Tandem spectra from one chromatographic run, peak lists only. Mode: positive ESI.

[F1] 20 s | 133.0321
over 20%: [92.0242,119.0355]
up to 5%: [85.0848]

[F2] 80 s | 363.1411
over 20%: [260.1039,278.1142,304.0935]
5 to 20%: [84.0796,86.0350,86.0965,110.0716,129.1030,130.0880,147.1142,150.0562,175.1146,176.0709,187.1426,188.0704,201.1283,205.0965,232.1080,261.1076,276.0937,279.1159,305.0939]

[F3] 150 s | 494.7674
over 20%: [84.0819,86.0974,110.0716,112.1133,120.0813,129.1021,129.1380,136.0746,147.1134,155.1183,171.1121,173.0905,181.0992,187.1418,212.1765,240.1725,251.1053,265.0855,348.1221,444.2414,464.2540,476.2536]

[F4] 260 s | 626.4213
over 20%: [623.0298,624.0308,626.4202]
5 to 20%: [216.1326,227.1753,298.2118,327.1669,466.2341,541.0072,608.4135]
up to 5%: [86.0969,180.1015,185.1272,263.1374,467.2383,513.3379]

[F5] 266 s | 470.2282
over 20%: [345.1435,346.1472]
5 to 20%: [177.0537,228.0476,259.1058,261.1228,347.1515]
up to 5%: [120.0808,164.0713,180.1004,209.0762,223.0946,309.1903,351.1891]

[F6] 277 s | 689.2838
over 20%: [180.1023,299.1386,300.1409,397.1050]
5 to 20%: [159.0913,181.1037,305.1854,591.3177]
up to 5%: [379.0951,398.1103]

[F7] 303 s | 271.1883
over 20%: [271.1879]
5 to 20%: [93.0707,95.0840,99.0484,105.0687,107.0846,109.0665,109.1001,113.0599,119.0860,123.0831,133.1003,135.0811,137.0940,145.1010,149.0976,154.0734,159.1145,175.1066,239.1820,254.2509]

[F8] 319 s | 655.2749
over 20%: [355.2644,655.2723]
5 to 20%: [123.0418,167.1081,169.0847,177.0547,180.1024,181.0839,237.1119,274.2737,356.2641,373.2701,431.2742,596.2657,653.2978]
up to 5%: [291.1539,293.2126,295.1512,339.1722,369.1862,374.2725,399.2004]

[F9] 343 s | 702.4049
over 20%: [333.1797,334.1824]
5 to 20%: [123.0406,197.0786,255.1182,287.1746,311.2118,446.2640,474.2589,587.3490,699.3729]
up to 5%: [137.0597,253.1077,267.1205,277.2169,315.1695,341.1582,475.2664,699.4299]

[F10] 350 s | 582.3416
over 20%: [146.0595,174.0544,192.0651]
5 to 20%: [123.0424,147.0630,162.0549,175.0587,181.0805,193.0696,355.2628,411.2523]
up to 5%: [128.0490,188.0707,208.0612,580.3555]

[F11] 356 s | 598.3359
over 20%: [162.0548,190.0497,208.0601,355.2627]
5 to 20%: [163.0580,191.0529,209.0636,356.2663]

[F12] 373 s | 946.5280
over 20%: [116.0704,192.0647,229.1544,263.1396,287.1743,315.1700,355.2651,384.2300,412.2224,428.2533,438.2385,456.2502,462.2379,463.2401,525.3065,541.3387,569.3333,577.2990,603.3158,604.3208,716.3998,831.4621]

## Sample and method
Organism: Mus musculus
Mass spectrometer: maXis
Preparation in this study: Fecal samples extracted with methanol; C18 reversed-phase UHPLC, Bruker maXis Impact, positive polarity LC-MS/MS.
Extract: methanol
Material: feces
Method: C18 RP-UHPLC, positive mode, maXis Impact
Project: SEED Mouse Fecal
MassIVE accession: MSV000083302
